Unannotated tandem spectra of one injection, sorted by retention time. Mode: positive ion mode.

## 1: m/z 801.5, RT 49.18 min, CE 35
305.2	33
331.2	21
332.2	22
397.2	22
453.2	26
491.2	206
492.2	191
493.3	68
519.3	563
523.2	999
549.3	55
550.2	110
551.4	36
639.5	34
675.4	24
731.5	46
782.4	38
783.4	23

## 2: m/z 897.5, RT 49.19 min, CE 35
387.2	25
505.2	115
521.2	39
533.2	498
605.3	999
606.4	21
633.3	67
673.3	36
687.4	24
715.4	23
735.4	34
745.4	53
759.4	21
785.4	32
797.4	61
799.6	37
813.4	162

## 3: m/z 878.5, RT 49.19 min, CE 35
429.4	126
477.2	180
521.4	244
536.5	132
551.4	899
552.2	837
554.4	130
567.3	477
568.4	999
595.5	184
695.5	177
794.7	183
810.6	201
815.3	245
819.0	127
820.2	163
829.4	260
842.6	251
845.8	193
846.7	240
860.7	157
861.5	132

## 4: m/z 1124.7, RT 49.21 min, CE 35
864.5	21
994.4	23
995.6	73
1038.7	43
1065.8	150
1066.6	999
1096.6	37
1106.6	267

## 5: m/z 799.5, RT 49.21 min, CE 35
331.3	73
491.3	999
505.2	36
506.2	43
519.3	34
521.2	49
533.3	28
534.3	57
549.3	350
637.4	31
701.3	36
781.4	163

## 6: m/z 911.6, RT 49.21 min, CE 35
371.2	25
401.3	33
481.1	55
493.2	26
533.2	999
534.4	20
605.1	35
619.3	995
675.3	23
701.3	60
715.4	32
729.4	24
743.4	25
745.4	21
749.5	45
773.4	292
785.4	34
813.4	45
841.5	77

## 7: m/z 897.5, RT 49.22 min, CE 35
443.3	25
505.2	142
521.2	35
533.2	487
605.2	999
606.3	34
633.4	68
673.3	48
735.4	35
745.4	54
759.4	35
785.4	27
797.3	61
799.3	38
813.3	168

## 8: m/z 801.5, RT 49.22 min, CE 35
305.2	44
331.2	32
332.2	31
397.3	34
453.3	30
491.3	340
492.2	492
493.2	134
519.3	622
520.2	37
523.1	999
549.2	93
550.2	171
551.3	61
639.4	39
675.2	33
731.4	53
782.5	138
783.4	55

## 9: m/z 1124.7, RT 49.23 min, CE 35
994.6	32
995.6	72
1038.5	39
1065.7	334
1066.6	999
1067.5	27
1096.6	50
1105.8	71
1106.6	273

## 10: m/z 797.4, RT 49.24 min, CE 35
331.2	68
491.2	999
506.2	21
507.3	23
521.1	55
534.2	22
535.3	21
549.3	368
637.4	29
701.4	39
781.4	210

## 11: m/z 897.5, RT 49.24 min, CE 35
387.2	20
505.1	185
521.2	35
533.2	536
605.3	999
606.4	25
633.3	93
673.4	40
687.4	24
715.5	25
735.4	37
745.3	49
759.4	32
785.5	24
797.4	68
799.3	42
813.4	193

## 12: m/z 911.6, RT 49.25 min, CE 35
401.3	30
481.3	67
533.2	999
549.2	23
605.3	32
619.3	995
620.4	28
675.3	25
701.5	55
715.4	41
745.4	24
749.4	40
773.4	260
785.4	45
813.5	28
841.4	88

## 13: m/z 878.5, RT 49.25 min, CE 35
498.1	145
549.3	136
551.2	999
552.3	519
553.3	369
567.5	700
568.4	863
582.6	150
599.3	396
600.3	108
621.3	121
665.1	115
705.4	173
707.4	135
715.8	172
737.9	262
774.4	139
810.3	301
815.4	383
850.6	216
860.5	243
861.2	264

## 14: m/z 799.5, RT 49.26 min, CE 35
331.2	79
491.2	999
505.2	35
506.2	45
519.4	27
521.3	46
533.3	30
534.2	58
535.4	20
549.2	368
637.4	31
701.4	46
781.3	240

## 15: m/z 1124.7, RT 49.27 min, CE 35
863.5	22
994.6	55
995.6	84
1037.6	23
1038.6	37
1065.7	697
1066.6	999
1095.6	22
1096.6	38
1105.6	154
1106.6	276

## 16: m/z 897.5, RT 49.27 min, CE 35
505.3	236
521.2	39
533.3	530
605.3	999
606.3	25
633.3	158
647.4	35
673.3	75
701.3	33
715.4	31
735.4	45
745.4	61
759.4	37
785.4	33
797.4	90
799.3	53
813.3	195

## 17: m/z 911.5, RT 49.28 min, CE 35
371.2	26
401.3	34
481.3	63
493.3	22
533.2	931
605.3	39
619.3	999
620.4	25
675.4	28
701.3	55
749.4	36
773.4	276
785.4	40
813.4	30
841.4	90

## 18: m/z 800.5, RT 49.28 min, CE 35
331.2	80
332.2	23
491.2	999
492.2	389
519.2	47
521.3	48
522.2	28
523.3	27
549.2	358
550.3	172
638.3	24
701.4	33
702.4	30
781.3	162
782.3	179

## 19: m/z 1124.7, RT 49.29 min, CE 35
864.5	21
994.7	36
995.6	65
1038.5	35
1065.6	339
1066.6	999
1096.7	34
1105.7	83
1106.6	260

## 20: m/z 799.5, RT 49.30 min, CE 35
331.1	78
491.2	999
492.3	29
506.1	27
507.2	27
519.4	53
521.2	47
533.3	40
534.2	52
535.3	33
549.2	363
637.4	32
701.4	48
781.3	260

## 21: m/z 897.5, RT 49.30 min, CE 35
387.2	26
505.3	338
521.3	38
533.3	519
605.3	999
633.3	152
647.3	28
673.3	64
687.4	35
715.3	28
735.4	49
745.4	63
759.4	48
785.5	36
797.4	78
799.6	43
813.4	230

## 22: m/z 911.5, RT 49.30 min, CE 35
401.3	36
481.2	76
493.2	21
533.3	983
534.3	27
549.3	26
605.3	39
619.3	999
661.4	25
701.4	46
715.3	26
731.4	22
745.4	24
749.5	42
773.4	310
785.4	30
813.5	20
841.4	84

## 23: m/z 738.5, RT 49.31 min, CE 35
331.3	206
388.2	205
415.4	233
456.2	591
457.4	297
459.2	477
460.3	217
468.0	213
474.2	210
492.4	392
500.7	367
530.4	205
561.6	328
592.3	321
597.3	999
620.2	285
626.4	558
681.7	310
696.3	230
703.3	500
720.1	217
720.8	217

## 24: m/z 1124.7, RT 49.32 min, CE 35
864.6	21
994.5	34
995.6	63
1038.6	34
1065.6	327
1066.6	999
1096.6	38
1105.9	110
1106.7	196

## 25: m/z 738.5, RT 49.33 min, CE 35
289.2	106
423.6	265
429.0	254
446.2	222
457.5	193
459.2	379
474.3	206
480.4	131
482.4	254
500.6	194
513.2	111
521.1	194
524.0	281
592.3	176
597.5	999
608.7	121
626.5	178
635.7	256
663.7	326
687.9	166
689.0	293
720.2	378

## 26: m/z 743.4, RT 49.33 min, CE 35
465.3	265
519.3	999

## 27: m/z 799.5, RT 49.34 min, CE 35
331.3	111
451.4	23
491.2	999
492.4	21
505.2	41
506.2	89
507.3	33
519.3	98
521.2	93
531.3	23
533.4	121
534.2	130
535.2	48
549.2	375
637.5	30
701.4	64
781.4	315

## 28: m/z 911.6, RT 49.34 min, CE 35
401.3	34
481.2	61
533.2	939
549.2	26
605.4	34
619.3	999
620.4	24
675.3	23
701.4	35
715.4	29
743.5	22
749.4	36
773.3	296
785.5	26
813.4	20
841.4	78

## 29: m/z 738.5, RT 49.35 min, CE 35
227.5	189
319.0	230
429.0	352
457.4	269
458.4	352
459.3	484
461.2	430
469.4	171
482.0	640
483.0	552
486.3	414
494.5	349
500.4	229
519.2	155
597.3	999
626.3	619
640.3	218
679.3	315
681.4	346
693.1	189
702.5	218
720.4	782

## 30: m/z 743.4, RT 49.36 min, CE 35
465.2	310
519.3	999

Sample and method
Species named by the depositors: Arabidopsis thaliana
MS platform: LTQ-FT (Thermo Fisher Scientific)
This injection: organism: Arabidopsis thaliana; tissue: leaf; genotype: wild-type; isolate: KDRI2022_SE20_AT0001
Data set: Arabidopsis thaliana leaf metabolite analysis for a software test
Repository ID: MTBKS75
